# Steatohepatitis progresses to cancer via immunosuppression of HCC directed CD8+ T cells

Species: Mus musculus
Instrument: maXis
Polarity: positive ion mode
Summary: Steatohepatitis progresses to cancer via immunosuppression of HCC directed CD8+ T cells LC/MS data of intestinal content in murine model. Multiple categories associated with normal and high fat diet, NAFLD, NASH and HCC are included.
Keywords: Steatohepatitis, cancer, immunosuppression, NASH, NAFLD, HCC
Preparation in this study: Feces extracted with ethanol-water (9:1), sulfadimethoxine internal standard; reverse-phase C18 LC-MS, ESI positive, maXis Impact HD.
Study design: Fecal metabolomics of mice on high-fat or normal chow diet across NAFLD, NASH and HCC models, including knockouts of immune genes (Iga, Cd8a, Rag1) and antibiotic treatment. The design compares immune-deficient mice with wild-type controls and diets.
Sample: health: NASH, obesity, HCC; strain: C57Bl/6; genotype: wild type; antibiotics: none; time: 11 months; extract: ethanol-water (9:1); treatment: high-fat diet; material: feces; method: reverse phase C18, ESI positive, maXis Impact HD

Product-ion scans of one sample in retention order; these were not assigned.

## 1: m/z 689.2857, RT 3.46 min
* [195.076,7]
* [214.115,8]
* [244.132,7]
* [247.090,7]
* [286.069,7]
* [343.166,19]
* [344.171,71]
* [345.179,8]
* [359.208,7]
* [378.122,7]
* [438.868,7]
* [440.120,11]
* [453.693,8]
* [469.259,10]
* [472.753,7]
* [484.827,8]
* [490.508,7]
* [490.560,9]
* [495.154,8]
* [506.054,7]
* [522.315,8]
* [564.194,7]
* [565.303,12]
* [577.308,7]
* [588.835,11]
* [598.106,7]
* [659.077,8]
* [683.381,7]
* [683.514,7]
* [686.257,10]
* [686.349,11]
* [686.404,11]
* [686.687,11]
* [687.301,8]
* [687.369,12]
* [689.285,100]

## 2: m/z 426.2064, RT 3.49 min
* [86.101,5]
* [110.096,2]
* [126.092,4]
* [132.101,2]
* [137.038,2]
* [138.092,3]
* [172.069,3]
* [180.101,100]
* [181.107,16]
* [182.112,3]
* [185.125,3]
* [259.032,2]
* [263.088,2]
* [277.140,2]
* [278.972,2]
* [290.989,2]
* [294.196,2]
* [300.800,2]
* [305.087,3]
* [305.185,62]
* [306.188,6]
* [307.188,2]
* [316.834,2]
* [323.187,2]
* [336.723,2]
* [340.223,3]
* [345.166,2]
* [345.921,2]
* [359.415,2]
* [380.140,2]
* [385.251,2]
* [412.335,2]
* [412.836,2]
* [413.254,2]
* [424.182,4]
* [426.207,2]

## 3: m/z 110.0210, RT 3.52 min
* [82.996,8]
* [87.006,100]
* [90.948,9]
* [96.008,22]
* [98.026,11]
* [99.012,8]

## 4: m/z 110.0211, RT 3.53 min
* [87.007,100]
* [96.010,37]
* [98.015,35]
* [99.012,52]

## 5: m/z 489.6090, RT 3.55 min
* [86.099,19]
* [104.054,16]
* [127.080,14]
* [129.097,12]
* [141.149,12]
* [145.095,26]
* [149.092,12]
* [155.080,17]
* [173.093,54]
* [173.131,100]
* [174.130,22]
* [175.087,14]
* [175.114,17]
* [187.109,15]
* [201.118,93]
* [229.149,14]
* [231.093,13]
* [243.131,22]
* [247.074,35]
* [268.112,20]
* [298.096,16]
* [301.120,15]
* [302.170,16]
* [398.154,14]
* [419.147,17]
* [424.842,15]
* [425.238,15]
* [439.059,14]
* [446.717,15]
* [469.187,18]
* [470.110,14]
* [477.251,24]
* [483.925,16]
* [484.205,12]
* [487.326,31]

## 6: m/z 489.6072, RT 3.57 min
* [101.073,15]
* [129.098,15]
* [132.106,16]
* [141.079,16]
* [145.066,25]
* [147.114,16]
* [173.108,21]
* [173.129,100]
* [175.114,16]
* [201.124,60]
* [203.141,16]
* [215.068,18]
* [217.085,16]
* [221.148,18]
* [229.162,24]
* [233.110,15]
* [243.132,21]
* [253.192,16]
* [259.145,20]
* [345.056,14]
* [345.127,25]
* [356.213,23]
* [363.126,17]
* [391.953,15]
* [403.229,15]
* [418.111,14]
* [433.167,15]
* [433.204,20]
* [438.013,18]
* [445.006,15]
* [456.553,15]
* [474.712,24]
* [483.930,26]
* [484.264,21]
* [485.743,16]
* [487.288,43]

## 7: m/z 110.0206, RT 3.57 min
* [78.002,22]
* [82.980,11]
* [87.004,100]
* [90.010,19]
* [90.945,12]
* [95.030,24]
* [96.011,49]
* [98.011,9]
* [99.017,51]
* [99.947,16]
* [105.014,22]

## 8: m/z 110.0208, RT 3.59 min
* [78.002,6]
* [87.006,100]
* [87.039,7]
* [95.011,5]
* [96.011,32]
* [98.017,9]
* [99.012,7]
* [99.946,6]
* [104.033,2]
* [106.014,6]

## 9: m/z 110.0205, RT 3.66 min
* [77.985,25]
* [77.998,18]
* [79.019,22]
* [87.005,100]
* [87.052,25]
* [90.008,19]
* [95.013,24]
* [96.010,48]
* [96.109,15]
* [110.024,18]

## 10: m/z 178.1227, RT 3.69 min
* [98.966,4]
* [119.050,19]
* [120.059,10]
* [131.002,8]
* [139.016,10]
* [149.012,7]
* [160.996,4]
* [167.023,15]
* [178.120,100]

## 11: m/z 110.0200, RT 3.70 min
* [75.011,24]
* [78.000,29]
* [87.005,100]
* [95.012,26]
* [96.004,17]
* [99.014,71]

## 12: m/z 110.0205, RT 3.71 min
* [87.004,100]
* [88.009,13]
* [88.021,18]
* [93.021,13]
* [96.011,70]
* [99.014,45]
* [106.014,16]

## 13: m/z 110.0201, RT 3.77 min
* [77.999,12]
* [87.006,100]
* [93.022,14]
* [99.013,38]
* [99.949,22]

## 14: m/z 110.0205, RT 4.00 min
* [78.000,15]
* [87.006,100]
* [95.923,21]
* [96.010,60]
* [99.014,73]
* [99.998,23]
* [105.016,22]

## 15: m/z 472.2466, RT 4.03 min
* [103.051,10]
* [138.097,8]
* [152.110,7]
* [175.117,7]
* [180.102,79]
* [181.106,20]
* [182.962,8]
* [191.107,7]
* [196.985,7]
* [207.053,7]
* [263.148,7]
* [264.074,7]
* [267.051,7]
* [274.972,9]
* [303.173,27]
* [307.133,14]
* [310.119,7]
* [315.043,9]
* [333.198,8]
* [338.220,9]
* [339.219,11]
* [340.245,9]
* [346.150,8]
* [347.153,41]
* [361.057,7]
* [367.196,8]
* [388.007,8]
* [408.989,7]
* [411.858,7]
* [414.273,9]
* [417.776,9]
* [418.973,12]
* [431.150,7]
* [451.157,9]
* [470.065,9]
* [472.241,100]

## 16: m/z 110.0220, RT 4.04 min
* [78.001,16]
* [86.008,10]
* [87.005,100]
* [96.012,42]
* [98.016,12]
* [108.017,11]

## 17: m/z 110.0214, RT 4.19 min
* [77.998,19]
* [87.007,100]
* [97.031,41]
* [99.013,33]
* [99.938,22]

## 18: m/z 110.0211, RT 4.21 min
* [86.007,43]
* [86.869,17]
* [87.007,100]
* [90.015,18]
* [95.986,14]
* [99.946,17]

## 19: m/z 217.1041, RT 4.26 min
* [98.023,15]
* [105.035,8]
* [132.957,6]
* [132.977,5]
* [134.992,6]
* [139.025,9]
* [141.002,7]
* [148.004,10]
* [159.008,9]
* [174.956,7]
* [184.126,10]
* [187.060,9]
* [193.994,7]
* [197.127,7]
* [202.140,16]
* [210.030,7]
* [217.105,100]

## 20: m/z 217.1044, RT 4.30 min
* [90.949,4]
* [100.984,8]
* [149.023,13]
* [150.941,8]
* [151.941,9]
* [155.979,6]
* [163.111,7]
* [169.120,8]
* [177.004,21]
* [177.982,13]
* [192.978,10]
* [194.948,11]
* [195.085,11]
* [217.105,100]

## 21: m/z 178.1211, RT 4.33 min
* [119.052,15]
* [128.955,5]
* [130.999,15]
* [132.006,7]
* [137.016,4]
* [139.001,6]
* [149.014,14]
* [155.032,8]
* [155.977,5]
* [159.113,7]
* [161.012,7]
* [167.018,12]
* [178.124,100]

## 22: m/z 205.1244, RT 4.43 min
* [111.116,18]
* [131.003,9]
* [137.052,7]
* [145.100,12]
* [146.077,12]
* [148.094,17]
* [181.027,12]
* [182.997,11]
* [186.957,8]
* [205.126,100]

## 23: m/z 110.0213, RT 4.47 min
* [78.000,33]
* [87.006,100]
* [93.004,27]
* [96.014,54]
* [97.011,25]
* [98.015,25]
* [99.015,98]
* [99.950,19]
* [100.016,34]

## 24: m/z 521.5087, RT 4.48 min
* [104.051,30]
* [119.080,43]
* [143.014,33]
* [157.086,38]
* [167.088,35]
* [244.092,30]
* [248.999,44]
* [280.087,66]
* [312.052,30]
* [335.153,33]
* [349.220,40]
* [358.204,42]
* [363.072,42]
* [386.467,38]
* [393.273,43]
* [396.320,85]
* [419.248,47]
* [428.037,66]
* [438.088,35]
* [442.180,35]
* [457.129,39]
* [469.521,60]
* [485.401,42]
* [486.423,35]
* [487.159,44]
* [495.169,30]
* [498.492,100]
* [502.434,63]
* [503.408,34]
* [503.456,40]
* [504.410,46]
* [507.447,37]
* [507.497,33]
* [508.000,67]
* [510.000,38]
* [519.013,86]

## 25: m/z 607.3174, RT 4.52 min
* [102.049,8]
* [110.071,8]
* [122.073,6]
* [125.080,6]
* [162.091,8]
* [164.072,9]
* [179.175,8]
* [180.101,100]
* [181.104,13]
* [192.105,9]
* [239.095,8]
* [288.159,10]
* [301.151,10]
* [303.172,42]
* [315.137,14]
* [324.163,7]
* [354.230,7]
* [362.183,8]
* [382.997,7]
* [389.261,8]
* [393.692,8]
* [415.061,8]
* [419.051,7]
* [473.305,6]
* [485.433,8]
* [488.178,8]
* [496.089,7]
* [498.281,7]
* [513.139,8]
* [539.354,7]
* [552.643,8]
* [584.270,7]
* [604.268,7]
* [605.212,16]
* [605.524,8]
* [607.311,40]

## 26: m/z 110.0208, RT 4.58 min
* [87.005,59]
* [88.005,22]
* [96.011,88]
* [98.014,25]
* [99.013,100]
* [100.028,18]
* [106.016,18]

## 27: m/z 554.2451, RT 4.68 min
* [97.099,6]
* [116.953,5]
* [132.004,5]
* [164.078,4]
* [180.105,5]
* [199.147,4]
* [255.178,4]
* [257.073,5]
* [264.961,5]
* [292.872,7]
* [322.224,5]
* [343.160,4]
* [358.095,5]
* [379.288,4]
* [395.065,5]
* [395.479,5]
* [396.177,4]
* [413.151,8]
* [424.180,5]
* [427.206,5]
* [457.341,5]
* [463.936,4]
* [468.176,4]
* [478.487,6]
* [481.003,4]
* [500.212,13]
* [501.232,5]
* [501.322,6]
* [518.227,23]
* [521.285,5]
* [522.709,5]
* [527.508,6]
* [531.509,16]
* [536.235,29]
* [538.292,14]
* [554.251,100]

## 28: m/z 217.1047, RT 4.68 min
* [97.102,10]
* [133.915,8]
* [133.932,15]
* [149.009,18]
* [149.983,10]
* [157.991,10]
* [158.078,11]
* [159.006,7]
* [165.116,7]
* [174.952,13]
* [176.025,7]
* [186.902,9]
* [189.131,7]
* [190.958,9]
* [192.986,10]
* [193.011,11]
* [202.143,21]
* [217.104,100]

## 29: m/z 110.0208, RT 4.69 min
* [83.000,20]
* [87.005,100]
* [88.025,24]
* [95.012,20]
* [96.009,44]
* [99.013,46]
* [105.010,19]

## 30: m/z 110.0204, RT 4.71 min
* [75.011,37]
* [87.002,57]
* [88.007,41]
* [95.013,30]
* [96.008,100]
* [97.011,37]
* [98.021,55]
* [100.030,42]
* [110.020,34]

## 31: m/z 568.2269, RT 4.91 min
* [213.075,4]
* [292.101,4]
* [319.175,4]
* [321.156,3]
* [355.260,5]
* [391.190,5]
* [393.209,37]
* [394.211,4]
* [397.225,6]
* [411.221,60]
* [412.224,14]
* [413.230,5]
* [413.265,4]
* [414.436,3]
* [429.229,37]
* [430.232,15]
* [447.239,26]
* [448.237,10]
* [465.251,10]
* [469.290,5]
* [491.171,10]
* [508.798,3]
* [509.188,12]
* [510.194,5]
* [511.179,4]
* [527.200,68]
* [528.205,20]
* [529.198,8]
* [531.192,6]
* [545.209,100]
* [546.215,26]
* [547.208,7]
* [548.168,4]
* [565.298,4]
* [565.552,4]
* [566.155,3]

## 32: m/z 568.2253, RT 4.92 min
* [157.945,4]
* [159.090,3]
* [226.167,3]
* [340.144,4]
* [355.259,6]
* [373.273,5]
* [391.216,3]
* [393.210,16]
* [394.213,8]
* [411.223,33]
* [412.223,17]
* [413.231,4]
* [413.507,4]
* [429.233,28]
* [430.236,14]
* [439.091,3]
* [447.238,30]
* [448.241,8]
* [461.227,4]
* [465.250,8]
* [466.255,3]
* [487.301,9]
* [491.173,6]
* [509.190,9]
* [510.194,4]
* [520.162,3]
* [526.512,4]
* [527.198,50]
* [528.201,7]
* [529.218,6]
* [531.209,5]
* [545.208,100]
* [546.210,20]
* [547.216,4]
* [560.334,3]
* [565.353,6]

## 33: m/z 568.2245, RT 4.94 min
* [186.089,6]
* [211.144,6]
* [223.159,6]
* [278.211,5]
* [298.032,6]
* [299.177,6]
* [321.977,6]
* [373.275,8]
* [381.116,6]
* [393.208,26]
* [394.216,11]
* [411.223,49]
* [412.233,14]
* [413.235,8]
* [429.229,27]
* [430.241,7]
* [447.244,53]
* [448.241,19]
* [456.295,6]
* [458.049,7]
* [462.691,6]
* [465.260,11]
* [469.289,16]
* [470.297,15]
* [487.305,30]
* [509.187,19]
* [526.775,8]
* [527.196,71]
* [527.266,8]
* [528.193,15]
* [545.101,7]
* [545.209,100]
* [546.143,6]
* [546.220,27]
* [547.206,12]
* [565.366,7]

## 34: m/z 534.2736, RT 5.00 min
* [130.104,9]
* [135.111,10]
* [142.940,12]
* [145.101,9]
* [169.021,9]
* [173.943,10]
* [238.973,10]
* [241.159,9]
* [242.115,9]
* [252.105,14]
* [288.125,10]
* [301.154,9]
* [322.146,9]
* [326.128,12]
* [337.197,9]
* [337.253,13]
* [362.169,12]
* [363.283,10]
* [382.160,10]
* [394.215,11]
* [411.222,15]
* [412.229,11]
* [416.295,19]
* [439.727,9]
* [447.245,14]
* [465.253,37]
* [466.977,9]
* [483.268,69]
* [486.248,11]
* [493.257,13]
* [501.262,12]
* [511.258,100]
* [512.267,12]
* [513.261,13]
* [516.275,15]
* [532.518,10]

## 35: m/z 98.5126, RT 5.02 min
* [82.999,78]
* [87.067,34]
* [96.007,100]

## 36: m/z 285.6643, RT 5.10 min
* [81.071,13]
* [85.066,8]
* [133.105,7]
* [157.073,10]
* [169.083,9]
* [170.911,8]
* [179.108,9]
* [184.108,7]
* [185.087,9]
* [185.134,11]
* [190.091,11]
* [197.050,7]
* [200.109,10]
* [206.115,47]
* [210.087,7]
* [215.120,34]
* [217.080,7]
* [219.133,10]
* [224.125,100]
* [225.126,13]
* [233.129,62]
* [233.280,9]
* [236.131,12]
* [242.136,74]
* [246.262,7]
* [251.140,51]
* [254.138,16]
* [257.108,9]
* [260.145,47]
* [262.145,10]
* [263.149,37]
* [272.157,39]
* [274.151,28]
* [283.121,8]

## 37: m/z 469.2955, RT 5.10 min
* [159.119,15]
* [195.137,16]
* [275.201,17]
* [309.259,12]
* [337.250,13]
* [338.252,13]
* [355.264,70]
* [373.276,14]
* [392.249,11]
* [392.747,16]
* [393.220,12]
* [401.260,29]
* [401.760,13]
* [410.262,56]
* [410.755,54]
* [411.219,62]
* [412.222,17]
* [419.259,91]
* [419.765,29]
* [428.774,28]
* [429.228,64]
* [430.241,11]
* [431.280,25]
* [437.275,28]
* [437.773,17]
* [438.039,16]
* [446.281,45]
* [446.780,13]
* [447.241,100]
* [448.243,33]
* [448.778,28]
* [449.288,11]
* [457.787,71]
* [458.294,21]
* [465.254,87]
* [466.257,17]

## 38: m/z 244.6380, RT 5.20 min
* [116.986,13]
* [128.954,15]
* [129.071,13]
* [142.077,11]
* [144.068,12]
* [160.114,15]
* [161.073,12]
* [166.023,13]
* [175.084,15]
* [185.094,13]
* [191.098,18]
* [197.107,13]
* [199.146,12]
* [205.107,14]
* [206.116,13]
* [211.082,14]
* [215.117,57]
* [224.092,14]
* [224.123,50]
* [225.128,14]
* [226.177,22]
* [232.123,100]
* [233.096,30]
* [233.133,66]
* [238.129,13]
* [240.097,14]
* [241.101,12]
* [241.127,79]
* [242.138,54]

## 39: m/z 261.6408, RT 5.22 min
* [120.082,12]
* [131.000,8]
* [171.116,7]
* [175.086,9]
* [175.123,7]
* [176.937,12]
* [177.052,10]
* [177.127,7]
* [181.778,12]
* [182.145,10]
* [185.089,14]
* [185.135,10]
* [187.055,13]
* [189.047,9]
* [191.099,9]
* [192.064,12]
* [197.130,9]
* [199.064,23]
* [202.089,9]
* [213.007,10]
* [214.109,17]
* [218.030,7]
* [222.090,14]
* [223.113,34]
* [224.035,7]
* [225.162,8]
* [232.126,54]
* [232.794,10]
* [241.126,100]
* [241.912,7]
* [242.114,9]
* [244.868,7]
* [250.132,24]
* [251.120,8]
* [251.141,10]
* [260.140,9]

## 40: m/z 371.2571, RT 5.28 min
* [107.095,19]
* [123.082,19]
* [133.103,12]
* [153.091,12]
* [159.125,15]
* [163.112,12]
* [171.117,17]
* [173.129,14]
* [181.125,14]
* [189.126,13]
* [191.105,12]
* [197.135,13]
* [199.154,21]
* [211.161,16]
* [217.157,23]
* [219.138,15]
* [228.139,15]
* [229.161,20]
* [244.993,14]
* [245.057,13]
* [261.183,25]
* [283.167,12]
* [289.098,12]
* [301.008,12]
* [302.095,11]
* [309.221,14]
* [309.261,13]
* [313.214,13]
* [315.071,14]
* [316.066,12]
* [317.015,11]
* [335.229,19]
* [353.252,18]
* [355.264,100]
* [357.266,12]
* [369.009,15]
